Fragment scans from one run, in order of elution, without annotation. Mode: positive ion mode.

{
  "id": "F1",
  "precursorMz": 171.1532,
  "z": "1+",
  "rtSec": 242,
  "mz_array": [55.0557, 63.0126, 72.0460, 79.0554, 83.0510, 83.0873, 89.0729, 89.9419, 107.9530, 109.0672, 111.0830, 130.9694, 148.9802, 171.1529],
  "intensity_array": [0.26, 0.04, 0.99, 0.05, 0.04, 0.27, 0.99, 0.10, 0.08, 0.04, 0.08, 0.07, 0.11, 1.00]
}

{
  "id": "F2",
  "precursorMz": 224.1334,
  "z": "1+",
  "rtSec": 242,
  "mz_array": [53.0400, 58.0666, 60.0823, 79.0559, 91.0562, 93.0719, 95.0512, 103.0563, 105.0465, 113.9662, 119.0516, 121.0675, 155.9780, 165.0582, 200.9764, 224.1328],
  "intensity_array": [0.02, 0.13, 0.09, 0.23, 0.18, 0.70, 0.06, 0.03, 0.02, 0.03, 0.06, 0.25, 0.05, 0.41, 0.03, 1.00]
}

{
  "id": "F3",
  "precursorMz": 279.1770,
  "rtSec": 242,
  "mz_array": [69.0714, 86.0983, 92.0513, 108.0467, 120.0832, 124.0895, 149.0266, 156.0147, 166.0894, 173.0555, 201.0507, 204.0484, 219.0615, 279.1761],
  "intensity_array": [0.11, 1.00, 0.05, 0.10, 0.06, 0.10, 0.44, 0.05, 0.06, 0.04, 0.15, 0.13, 0.28, 0.06]
}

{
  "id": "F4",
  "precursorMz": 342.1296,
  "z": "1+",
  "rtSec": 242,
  "mz_array": [67.0558, 86.0982, 91.0560, 93.0718, 107.0515, 109.0309, 111.0464, 111.0829, 133.1042, 145.1043, 161.0998, 163.1151, 173.0996, 181.1262, 189.0951, 191.1111, 207.1066, 209.1216, 225.1168, 227.1332, 289.0800, 307.0912],
  "intensity_array": [0.12, 0.09, 0.10, 0.09, 0.14, 0.39, 0.13, 0.12, 0.11, 0.10, 0.14, 0.12, 0.09, 0.10, 0.16, 0.18, 0.23, 0.35, 1.00, 0.30, 0.11, 1.00]
}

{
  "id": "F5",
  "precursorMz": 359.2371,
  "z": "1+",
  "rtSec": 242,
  "mz_array": [55.0556, 69.0715, 83.0872, 86.0982, 87.0572, 96.0827, 98.0257, 110.0259, 120.0840, 126.0943, 132.1050, 138.0949, 141.1053, 155.1214, 166.0887, 180.1339, 183.1169, 200.1438, 211.1128, 228.1394, 245.1926],
  "intensity_array": [0.04, 0.13, 0.04, 1.00, 0.11, 0.08, 0.06, 0.03, 0.03, 0.07, 0.04, 0.05, 0.16, 0.18, 0.03, 0.04, 0.14, 0.65, 0.04, 0.27, 0.03]
}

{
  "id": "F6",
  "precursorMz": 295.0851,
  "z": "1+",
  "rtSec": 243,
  "mz_array": [50.9832, 58.9965, 84.0823, 86.0075, 86.9920, 108.0136, 117.9166, 120.0835, 126.0248, 131.0235, 142.0711, 181.0862, 212.0088, 255.0228, 278.7495, 295.0845],
  "intensity_array": [0.03, 0.35, 0.05, 0.07, 0.17, 0.27, 0.04, 0.04, 0.47, 0.04, 0.17, 0.03, 0.40, 0.05, 0.04, 1.00]
}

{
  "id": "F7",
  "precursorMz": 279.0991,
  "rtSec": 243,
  "mz_array": [57.0714, 69.0714, 86.0983, 92.0515, 108.0471, 120.0836, 124.0898, 149.0266, 156.0146, 173.0551, 201.0508, 204.0481, 219.0612, 279.0986],
  "intensity_array": [0.04, 0.09, 1.00, 0.07, 0.07, 0.07, 0.10, 0.47, 0.06, 0.03, 0.16, 0.12, 0.22, 0.66]
}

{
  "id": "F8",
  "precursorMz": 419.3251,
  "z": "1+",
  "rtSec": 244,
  "mz_array": [56.0210, 57.0714, 66.9950, 71.0871, 84.0825, 85.1031, 86.0982, 120.8376, 123.0517, 127.1508, 149.0266, 245.9372, 258.1931, 275.2187, 276.2012, 339.2344],
  "intensity_array": [0.04, 0.55, 0.04, 1.00, 0.11, 0.54, 0.12, 0.05, 0.04, 0.11, 0.94, 0.04, 0.06, 0.06, 0.10, 0.12]
}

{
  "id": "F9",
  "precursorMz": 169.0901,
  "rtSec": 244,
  "mz_array": [67.0555, 69.0350, 70.9072, 74.0664, 79.0560, 81.0716, 85.0664, 91.0556, 95.0875, 99.0828, 109.0671, 109.1034, 111.0465, 123.0830, 123.1193, 127.0781, 141.1421, 151.0787, 169.0896],
  "intensity_array": [0.06, 0.23, 0.06, 0.07, 0.20, 0.60, 0.08, 0.07, 0.11, 0.15, 1.00, 0.11, 0.67, 0.54, 0.15, 0.33, 0.08, 0.14, 0.26]
}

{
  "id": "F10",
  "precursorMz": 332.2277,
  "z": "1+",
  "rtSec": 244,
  "mz_array": [60.0459, 69.0714, 81.0713, 86.0982, 87.0572, 121.1038, 128.1098, 132.1048, 139.1146, 173.1322, 201.1279, 203.1326, 259.1961],
  "intensity_array": [0.18, 0.07, 0.05, 0.76, 0.12, 0.07, 0.11, 0.06, 0.06, 1.00, 0.30, 0.13, 0.12]
}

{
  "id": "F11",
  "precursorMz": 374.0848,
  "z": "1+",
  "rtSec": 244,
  "mz_array": [79.0559, 83.0622, 84.0462, 85.0302, 86.0983, 107.0514, 126.0247, 132.1044, 135.0471, 153.0578, 159.0510, 173.0671, 196.1481, 197.1328, 201.0624, 203.0853, 215.1430, 219.0731, 243.1391, 249.0657, 278.0745, 308.0687],
  "intensity_array": [0.21, 0.14, 0.27, 0.25, 1.00, 0.43, 0.71, 0.27, 0.23, 0.12, 0.08, 0.23, 0.09, 0.21, 0.11, 0.17, 0.15, 0.10, 0.08, 0.10, 0.08, 0.15]
}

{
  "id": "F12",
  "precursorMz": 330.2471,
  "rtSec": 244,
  "mz_array": [55.0557, 61.0473, 72.0823, 86.0983, 135.9145, 171.1528, 199.1481, 205.0900],
  "intensity_array": [0.08, 0.03, 1.00, 0.06, 0.04, 0.38, 0.27, 0.05]
}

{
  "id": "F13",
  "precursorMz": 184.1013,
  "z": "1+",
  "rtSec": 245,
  "mz_array": [79.0559, 95.0875, 96.0829, 110.0625, 122.0989, 124.0784, 138.0942, 166.0898, 184.1008],
  "intensity_array": [0.03, 0.03, 0.12, 0.20, 0.03, 1.00, 0.25, 0.21, 0.54]
}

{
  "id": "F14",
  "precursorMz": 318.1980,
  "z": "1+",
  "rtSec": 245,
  "mz_array": [69.0715, 86.0984, 93.0721, 146.0627, 188.0744, 205.1017, 241.2857, 308.9908],
  "intensity_array": [0.11, 1.00, 0.05, 0.11, 0.35, 0.34, 0.06, 0.06]
}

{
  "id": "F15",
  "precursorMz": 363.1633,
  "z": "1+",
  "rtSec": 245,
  "mz_array": [60.0460, 70.0667, 96.0828, 108.0468, 108.0828, 120.0835, 122.0992, 124.0785, 134.0630, 136.0789, 152.0739, 166.0900, 168.0686, 194.0853, 275.1445, 303.1405, 317.1572, 335.1672, 345.1523, 363.1625],
  "intensity_array": [0.03, 0.10, 0.10, 0.04, 0.04, 0.07, 0.07, 0.12, 0.14, 0.11, 1.00, 0.36, 0.03, 0.83, 0.08, 0.07, 0.05, 0.06, 0.16, 0.24]
}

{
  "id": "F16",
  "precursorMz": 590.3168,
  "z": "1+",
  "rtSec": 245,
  "mz_array": [60.0459, 69.0714, 84.0462, 86.0982, 102.0572, 155.1211, 167.0850, 173.1319, 195.0802, 201.1275, 213.0912, 223.0766, 231.1021, 241.0870, 259.0974, 310.1093, 328.1203, 346.1319, 395.2007, 413.2111, 423.1947, 441.2082],
  "intensity_array": [0.28, 0.10, 0.72, 1.00, 0.33, 0.09, 0.15, 0.36, 0.11, 0.17, 0.11, 0.09, 0.17, 0.20, 0.13, 0.10, 0.20, 0.08, 0.12, 0.14, 0.09, 0.26]
}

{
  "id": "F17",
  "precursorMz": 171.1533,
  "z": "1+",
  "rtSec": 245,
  "mz_array": [55.0557, 57.0178, 72.0460, 83.0872, 89.0728, 89.9418, 100.1142, 111.0462, 111.0828, 125.0987, 130.9690, 147.1039, 148.9798, 156.8154, 171.1528],
  "intensity_array": [0.23, 0.03, 0.93, 0.24, 0.81, 0.12, 0.03, 0.05, 0.10, 0.07, 0.07, 0.04, 0.22, 0.04, 1.00]
}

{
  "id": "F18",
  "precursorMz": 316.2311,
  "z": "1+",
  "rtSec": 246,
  "mz_array": [69.0715, 86.0982, 132.1047, 157.1369, 185.1325],
  "intensity_array": [0.07, 1.00, 0.06, 0.50, 0.29]
}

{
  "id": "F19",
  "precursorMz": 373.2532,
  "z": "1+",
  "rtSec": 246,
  "mz_array": [69.0714, 79.0559, 83.0621, 84.0461, 86.0982, 101.0734, 107.0512, 126.0246, 129.0686, 132.1048, 135.0467, 141.0683, 196.1486, 197.1327, 214.1599, 224.1443, 225.1285, 230.1078, 242.1544, 249.0665, 308.0689, 355.2411],
  "intensity_array": [0.06, 0.07, 0.29, 0.27, 1.00, 0.07, 0.09, 0.15, 0.10, 0.44, 0.07, 0.06, 0.24, 0.17, 0.08, 0.10, 0.07, 0.05, 0.13, 0.05, 0.06, 0.27]
}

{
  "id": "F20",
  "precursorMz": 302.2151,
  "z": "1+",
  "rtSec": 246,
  "mz_array": [69.0714, 75.0569, 86.0982, 132.1046, 143.1210, 171.1163],
  "intensity_array": [0.05, 0.13, 1.00, 0.13, 0.76, 0.30]
}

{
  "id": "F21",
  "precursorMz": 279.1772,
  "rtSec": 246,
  "mz_array": [86.0982, 103.0564, 120.0833, 149.0265, 219.0612, 279.1759],
  "intensity_array": [0.18, 0.04, 1.00, 0.06, 0.03, 0.07]
}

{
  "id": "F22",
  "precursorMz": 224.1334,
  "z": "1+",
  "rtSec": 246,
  "mz_array": [58.0666, 60.0823, 77.0399, 79.0559, 91.0562, 93.0719, 95.0511, 103.0565, 105.0468, 113.9657, 119.0517, 121.0674, 155.9776, 156.9855, 165.0581, 200.9768, 224.1327],
  "intensity_array": [0.16, 0.08, 0.03, 0.24, 0.19, 0.67, 0.03, 0.03, 0.03, 0.04, 0.09, 0.24, 0.05, 0.02, 0.41, 0.04, 1.00]
}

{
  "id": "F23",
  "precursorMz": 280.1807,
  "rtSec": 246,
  "mz_array": [86.0983, 87.1014, 103.0564, 104.0595, 120.0834, 121.0868, 149.0265, 150.0302, 202.0537, 219.0622, 280.1797],
  "intensity_array": [0.25, 0.12, 0.04, 0.06, 1.00, 0.86, 0.09, 0.05, 0.04, 0.03, 0.11]
}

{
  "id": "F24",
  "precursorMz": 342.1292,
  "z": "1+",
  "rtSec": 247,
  "mz_array": [56.9139, 69.0715, 70.0667, 81.8798, 86.0982, 126.0240, 138.9986, 161.0988, 163.1151, 189.0948, 207.1059, 209.1213, 211.1484, 222.0850, 225.1178, 229.1590, 237.2418, 292.1125, 307.0934, 307.1227],
  "intensity_array": [0.05, 0.13, 1.00, 0.06, 0.23, 0.06, 0.07, 0.08, 0.09, 0.10, 0.09, 0.10, 0.09, 0.07, 0.35, 0.59, 0.07, 0.08, 0.31, 0.07]
}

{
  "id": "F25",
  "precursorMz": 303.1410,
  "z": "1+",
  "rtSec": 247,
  "mz_array": [84.0825, 86.0982, 87.1017, 122.0627, 132.1047, 143.1210, 144.1242, 172.1191, 173.0742, 180.1058, 198.0965, 201.1432, 212.1111, 215.1232, 228.0935, 229.1383, 240.1075, 243.1178, 257.1337, 259.1511, 285.1289, 303.1402],
  "intensity_array": [0.07, 0.32, 0.06, 0.03, 0.03, 0.16, 0.04, 0.04, 0.04, 0.08, 0.03, 0.06, 0.08, 0.04, 0.05, 0.40, 0.03, 0.07, 1.00, 0.05, 0.17, 0.50]
}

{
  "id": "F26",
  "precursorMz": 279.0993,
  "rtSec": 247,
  "mz_array": [86.0982, 103.0564, 120.0834, 149.0265, 201.0504, 219.0616, 279.0987],
  "intensity_array": [0.28, 0.04, 1.00, 0.09, 0.04, 0.05, 0.13]
}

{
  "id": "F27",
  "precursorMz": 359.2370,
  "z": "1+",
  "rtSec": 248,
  "mz_array": [69.0712, 84.0827, 86.0982, 87.0282, 87.0571, 98.0259, 110.0259, 126.0944, 132.1049, 133.0350, 138.0945, 141.1052, 155.1210, 166.0902, 183.1166, 200.1436, 228.1388, 245.1913, 278.0179],
  "intensity_array": [0.03, 0.04, 1.00, 0.04, 0.10, 0.06, 0.05, 0.04, 0.08, 0.04, 0.08, 0.13, 0.19, 0.03, 0.13, 0.69, 0.31, 0.04, 0.03]
}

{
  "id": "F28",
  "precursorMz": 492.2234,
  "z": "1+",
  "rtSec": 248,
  "mz_array": [70.0666, 72.0824, 84.0463, 84.0826, 86.0982, 112.0421, 118.0888, 120.0831, 135.0579, 155.1216, 163.0536, 183.0803, 185.1694, 202.1127, 231.1755, 248.1441, 276.1396, 294.1509, 296.1663, 393.2222, 395.2374, 475.1942],
  "intensity_array": [0.07, 0.46, 0.13, 0.10, 1.00, 0.10, 0.17, 0.06, 0.07, 0.07, 0.17, 0.12, 0.06, 0.10, 0.06, 0.12, 0.11, 0.06, 0.09, 0.15, 0.16, 0.12]
}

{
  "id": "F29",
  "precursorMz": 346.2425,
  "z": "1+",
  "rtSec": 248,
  "mz_array": [56.0510, 58.0666, 74.0616, 84.0463, 86.0983, 101.0731, 126.0247, 132.1048, 142.1257, 143.1212, 187.1479, 215.1433, 233.1555, 261.0981],
  "intensity_array": [0.08, 0.08, 0.36, 0.07, 0.89, 0.25, 0.05, 0.09, 0.12, 0.06, 1.00, 0.40, 0.07, 0.05]
}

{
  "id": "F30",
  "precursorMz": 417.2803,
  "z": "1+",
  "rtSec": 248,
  "mz_array": [69.0714, 70.0667, 72.0824, 74.0616, 86.0982, 100.0779, 145.1002, 155.0849, 159.1166, 173.0957, 187.1482, 240.1748, 245.1909, 268.1718, 286.1826],
  "intensity_array": [0.08, 0.04, 0.07, 0.07, 1.00, 0.06, 0.07, 0.05, 0.05, 0.04, 0.05, 0.03, 0.18, 0.14, 0.05]
}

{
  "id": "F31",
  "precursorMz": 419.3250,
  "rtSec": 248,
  "mz_array": [57.0714, 71.0871, 72.0823, 84.8833, 85.1030, 86.0982, 127.1511, 148.9910, 149.0265, 201.1279, 241.9888, 264.3285, 296.8067, 341.3656],
  "intensity_array": [0.46, 1.00, 0.04, 0.03, 0.46, 0.20, 0.06, 0.04, 0.82, 0.04, 0.03, 0.04, 0.03, 0.04]
}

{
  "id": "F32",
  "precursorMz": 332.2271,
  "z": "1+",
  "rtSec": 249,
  "mz_array": [60.0458, 86.0982, 87.0570, 93.0719, 121.1040, 126.0245, 128.1101, 132.1048, 139.1146, 173.1322, 189.0953, 201.1279, 203.1320, 259.1954],
  "intensity_array": [0.19, 0.87, 0.14, 0.04, 0.05, 0.03, 0.11, 0.06, 0.05, 1.00, 0.05, 0.38, 0.08, 0.11]
}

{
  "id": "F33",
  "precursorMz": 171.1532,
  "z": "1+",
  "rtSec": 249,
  "mz_array": [55.0557, 69.0714, 71.9306, 72.0460, 83.0873, 86.0984, 89.0728, 89.9418, 93.0719, 107.0875, 107.9525, 111.0825, 120.8437, 125.0987, 130.9690, 148.9798, 153.0951, 171.1528],
  "intensity_array": [0.24, 0.07, 0.04, 0.98, 0.26, 0.04, 1.00, 0.11, 0.07, 0.05, 0.05, 0.17, 0.03, 0.09, 0.08, 0.10, 0.04, 0.96]
}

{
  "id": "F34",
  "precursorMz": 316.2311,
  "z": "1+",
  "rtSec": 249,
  "mz_array": [86.0982, 132.1044, 157.1370, 185.1323, 203.1439],
  "intensity_array": [1.00, 0.07, 0.40, 0.27, 0.05]
}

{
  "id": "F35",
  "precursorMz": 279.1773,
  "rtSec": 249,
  "mz_array": [86.0982, 103.0562, 120.0834, 149.0265, 201.0508, 219.0618, 279.1759],
  "intensity_array": [0.25, 0.04, 1.00, 0.16, 0.06, 0.07, 0.08]
}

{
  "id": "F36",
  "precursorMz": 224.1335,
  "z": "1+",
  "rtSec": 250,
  "mz_array": [53.0401, 58.0666, 60.0823, 77.0401, 79.0559, 91.0562, 93.0719, 95.0510, 103.0567, 119.0519, 121.0675, 155.9780, 165.0582, 200.9773, 224.1329],
  "intensity_array": [0.03, 0.11, 0.07, 0.03, 0.19, 0.18, 0.66, 0.05, 0.02, 0.10, 0.24, 0.03, 0.36, 0.03, 1.00]
}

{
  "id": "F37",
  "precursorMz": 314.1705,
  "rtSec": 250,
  "mz_array": [67.0558, 69.0715, 70.0664, 71.0506, 81.0716, 95.0876, 105.0723, 109.1037, 151.1511, 169.1626, 251.1580, 268.1033, 279.1320, 296.1758],
  "intensity_array": [0.05, 0.05, 0.03, 0.08, 0.19, 0.32, 0.04, 0.12, 0.18, 0.11, 0.04, 0.09, 1.00, 0.04]
}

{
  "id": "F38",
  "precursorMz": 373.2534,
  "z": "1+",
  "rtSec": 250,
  "mz_array": [83.0620, 84.0827, 86.0982, 106.9779, 107.0512, 119.0098, 126.0248, 132.1047, 135.0471, 143.1211, 157.1370, 168.1438, 185.1324, 189.1276, 197.1325, 200.8729, 202.0607, 223.9998, 242.1543, 338.2989],
  "intensity_array": [0.04, 0.06, 1.00, 0.03, 0.06, 0.03, 0.05, 0.13, 0.03, 0.10, 0.31, 0.03, 0.14, 0.11, 0.06, 0.03, 0.03, 0.03, 0.07, 0.03]
}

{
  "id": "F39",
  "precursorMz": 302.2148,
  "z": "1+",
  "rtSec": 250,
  "mz_array": [75.0569, 86.0982, 132.1047, 143.1211, 171.1165, 256.1217],
  "intensity_array": [0.03, 1.00, 0.12, 0.75, 0.29, 0.08]
}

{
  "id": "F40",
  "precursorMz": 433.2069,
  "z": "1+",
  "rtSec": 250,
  "mz_array": [55.0193, 57.0713, 70.0667, 71.0872, 72.0823, 74.0619, 85.1032, 86.0981, 101.0255, 120.0833, 149.0264, 162.0950, 174.0950, 180.1056, 188.0754, 188.1111, 206.0855, 216.1066, 244.1028, 262.1131, 290.1089, 308.1194],
  "intensity_array": [0.04, 0.15, 0.06, 0.16, 0.08, 0.03, 0.12, 0.16, 0.06, 0.08, 0.15, 0.17, 0.05, 0.06, 0.05, 0.03, 0.09, 0.41, 0.15, 0.22, 0.15, 1.00]
}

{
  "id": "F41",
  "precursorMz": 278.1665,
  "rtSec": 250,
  "mz_array": [55.0557, 57.0350, 59.0508, 69.0714, 79.0558, 81.0715, 91.0561, 97.0669, 101.0618, 109.0674, 111.0467, 115.0778, 123.0829, 125.0626, 127.0055, 143.0737, 169.0892, 197.1205, 222.0602, 243.1263],
  "intensity_array": [0.11, 0.21, 0.07, 0.18, 0.08, 0.08, 0.11, 0.96, 0.16, 0.08, 0.10, 1.00, 0.16, 0.22, 0.07, 0.09, 0.09, 0.10, 0.06, 0.15]
}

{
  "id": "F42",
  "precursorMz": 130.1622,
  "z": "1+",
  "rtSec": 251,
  "mz_array": [57.0714, 74.0254, 74.0980, 78.0004, 84.0826, 87.0060, 88.1140, 130.1619],
  "intensity_array": [0.05, 0.06, 0.08, 0.03, 0.02, 0.12, 0.63, 1.00]
}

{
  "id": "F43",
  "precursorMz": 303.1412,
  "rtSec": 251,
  "mz_array": [82.0670, 84.0821, 86.0983, 87.1016, 122.0624, 128.0735, 132.1043, 143.1210, 144.1243, 171.1163, 172.1192, 180.1054, 201.1432, 213.7713, 228.0948, 229.1377, 243.1184, 257.1338, 259.1508, 266.7663, 285.1282, 303.1406],
  "intensity_array": [0.05, 0.10, 1.00, 0.24, 0.05, 0.08, 0.11, 0.67, 0.21, 0.18, 0.05, 0.12, 0.07, 0.05, 0.08, 0.32, 0.10, 0.78, 0.05, 0.06, 0.17, 0.39]
}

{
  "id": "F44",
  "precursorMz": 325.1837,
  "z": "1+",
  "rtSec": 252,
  "mz_array": [55.0556, 83.0873, 104.0551, 126.0941, 136.0787, 150.0612, 164.0741, 182.0852],
  "intensity_array": [0.06, 0.11, 0.04, 0.08, 0.56, 0.03, 1.00, 0.73]
}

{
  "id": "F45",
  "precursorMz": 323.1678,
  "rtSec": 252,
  "mz_array": [81.0715, 96.0828, 124.0784, 136.0787, 138.0941, 164.0741, 182.0851, 195.1423],
  "intensity_array": [0.04, 0.06, 0.32, 0.50, 0.04, 1.00, 0.76, 0.03]
}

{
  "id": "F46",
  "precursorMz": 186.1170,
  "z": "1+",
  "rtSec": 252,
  "mz_array": [55.0557, 69.0350, 83.0873, 98.0986, 109.0672, 126.0941, 186.1165],
  "intensity_array": [0.11, 0.08, 0.21, 0.04, 0.05, 1.00, 0.28]
}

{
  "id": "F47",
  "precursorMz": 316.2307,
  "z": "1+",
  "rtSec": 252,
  "mz_array": [86.0983, 132.1046, 157.1370, 185.1324],
  "intensity_array": [1.00, 0.04, 0.50, 0.30]
}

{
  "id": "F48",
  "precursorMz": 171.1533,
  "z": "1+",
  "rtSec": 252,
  "mz_array": [55.0557, 69.0714, 72.0460, 83.0873, 86.0982, 89.0728, 89.9418, 93.0719, 107.0879, 107.9529, 111.0829, 125.0987, 130.9694, 148.9801, 153.0936, 171.1528],
  "intensity_array": [0.30, 0.07, 1.00, 0.30, 0.08, 0.79, 0.08, 0.11, 0.09, 0.04, 0.26, 0.13, 0.09, 0.16, 0.05, 0.97]
}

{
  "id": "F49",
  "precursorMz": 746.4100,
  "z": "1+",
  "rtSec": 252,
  "mz_array": [69.0715, 72.0823, 84.0461, 86.0982, 102.0571, 132.1047, 141.0687, 159.0797, 185.1688, 187.0754, 201.1275, 219.1382, 229.1228, 300.1617, 399.2319, 528.2761],
  "intensity_array": [0.06, 0.23, 0.09, 1.00, 0.16, 0.04, 0.11, 0.11, 0.04, 0.16, 0.05, 0.04, 0.04, 0.16, 0.08, 0.05]
}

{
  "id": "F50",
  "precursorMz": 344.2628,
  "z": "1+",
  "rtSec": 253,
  "mz_array": [55.0557, 69.0714, 72.0823, 86.0982, 185.1690, 199.1847, 213.1642, 219.1437, 227.1791, 245.1906],
  "intensity_array": [0.04, 0.05, 0.48, 1.00, 0.38, 0.05, 0.25, 0.03, 0.04, 0.03]
}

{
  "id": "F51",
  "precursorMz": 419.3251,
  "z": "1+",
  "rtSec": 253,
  "mz_array": [57.0713, 70.0667, 71.0871, 72.0820, 85.1030, 125.0730, 126.0940, 127.1504, 149.0266],
  "intensity_array": [0.49, 0.07, 1.00, 0.04, 0.58, 0.04, 0.04, 0.04, 0.86]
}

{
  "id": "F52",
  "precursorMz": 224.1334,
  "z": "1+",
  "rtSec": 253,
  "mz_array": [53.0400, 58.0667, 60.0822, 77.0405, 79.0559, 91.0562, 93.0719, 95.0511, 105.0470, 113.9663, 119.0518, 121.0674, 155.9785, 159.9721, 165.0580, 177.9603, 200.9763, 224.1327],
  "intensity_array": [0.02, 0.13, 0.08, 0.03, 0.23, 0.20, 0.61, 0.04, 0.04, 0.02, 0.07, 0.24, 0.03, 0.02, 0.38, 0.02, 0.04, 1.00]
}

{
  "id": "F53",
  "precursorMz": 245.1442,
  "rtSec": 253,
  "mz_array": [55.0556, 67.0558, 69.0715, 72.0824, 79.0557, 81.0717, 86.0982, 93.0719, 95.0874, 107.0876, 119.0879, 121.1038, 132.1051, 139.1149, 145.1041, 146.1207, 149.0991, 163.1155, 185.1221, 185.1684, 227.1323, 245.1432],
  "intensity_array": [0.12, 0.09, 0.05, 1.00, 0.08, 0.08, 0.58, 0.12, 0.06, 0.09, 0.04, 0.23, 0.07, 0.09, 0.09, 0.44, 0.05, 0.08, 0.04, 0.04, 0.08, 0.28]
}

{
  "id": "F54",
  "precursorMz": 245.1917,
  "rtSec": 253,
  "mz_array": [55.0556, 67.0557, 69.0715, 72.0823, 79.0559, 81.0717, 86.0983, 93.0719, 107.0882, 111.1190, 119.0885, 121.1041, 131.0880, 132.1054, 135.1196, 139.1150, 145.1043, 146.1208, 163.1143, 227.1323, 230.9606, 245.1915],
  "intensity_array": [0.12, 0.07, 0.06, 1.00, 0.09, 0.07, 0.58, 0.13, 0.05, 0.04, 0.06, 0.23, 0.05, 0.05, 0.10, 0.08, 0.07, 0.47, 0.05, 0.07, 0.04, 0.10]
}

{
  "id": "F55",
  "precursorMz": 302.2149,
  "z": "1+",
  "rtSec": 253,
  "mz_array": [69.0349, 86.0982, 105.0723, 119.0883, 121.0675, 129.0575, 132.1050, 143.1209, 161.0994, 171.1162, 207.1063, 228.1271, 256.1213, 285.1196],
  "intensity_array": [0.05, 1.00, 0.04, 0.04, 0.04, 0.03, 0.15, 0.75, 0.05, 0.26, 0.03, 0.03, 0.12, 0.04]
}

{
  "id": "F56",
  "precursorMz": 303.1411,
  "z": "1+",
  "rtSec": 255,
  "mz_array": [81.0718, 86.0982, 87.1016, 143.1212, 144.1242, 171.1169, 180.1057, 189.1090, 201.1427, 212.1103, 228.0940, 229.1386, 243.1180, 257.1337, 259.1486, 285.1283, 303.1404],
  "intensity_array": [0.04, 0.21, 0.05, 0.14, 0.05, 0.06, 0.05, 0.03, 0.08, 0.07, 0.05, 0.40, 0.04, 1.00, 0.04, 0.15, 0.32]
}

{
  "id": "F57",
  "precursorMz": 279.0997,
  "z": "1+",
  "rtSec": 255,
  "mz_array": [57.0713, 58.0665, 67.0558, 81.0719, 92.0515, 95.0873, 97.0666, 108.0465, 115.0781, 121.0311, 123.1192, 124.0889, 149.0266, 154.0903, 173.0546, 201.0507, 204.0490, 206.1215, 219.0616, 279.0990],
  "intensity_array": [0.03, 0.02, 0.03, 0.03, 0.03, 0.03, 0.06, 0.03, 0.04, 0.03, 0.08, 0.02, 0.71, 0.03, 0.04, 0.28, 0.05, 0.06, 0.39, 1.00]
}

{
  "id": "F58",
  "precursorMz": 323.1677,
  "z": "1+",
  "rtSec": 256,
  "mz_array": [79.0559, 96.0830, 124.0784, 136.0787, 164.0741, 182.0851],
  "intensity_array": [0.03, 0.06, 0.29, 0.52, 1.00, 0.75]
}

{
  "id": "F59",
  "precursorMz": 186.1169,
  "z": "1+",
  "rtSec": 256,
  "mz_array": [55.0557, 69.0350, 81.0716, 83.0508, 83.0872, 109.0672, 126.0941, 186.1165],
  "intensity_array": [0.10, 0.09, 0.03, 0.03, 0.19, 0.03, 1.00, 0.32]
}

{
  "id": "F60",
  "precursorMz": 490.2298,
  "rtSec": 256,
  "mz_array": [70.0667, 72.0822, 84.9864, 86.0984, 138.0947, 223.1155, 229.1022, 245.0975, 273.0942, 289.1247, 307.1346, 308.0955, 315.1032, 333.1153, 351.1252, 370.1153, 472.2175, 490.2281],
  "intensity_array": [0.07, 0.07, 0.06, 0.12, 0.09, 0.06, 0.07, 0.07, 0.08, 0.23, 0.14, 0.08, 0.12, 0.36, 0.14, 0.06, 0.17, 1.00]
}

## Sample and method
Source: Mus musculus
Mass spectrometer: Q Exactive
Study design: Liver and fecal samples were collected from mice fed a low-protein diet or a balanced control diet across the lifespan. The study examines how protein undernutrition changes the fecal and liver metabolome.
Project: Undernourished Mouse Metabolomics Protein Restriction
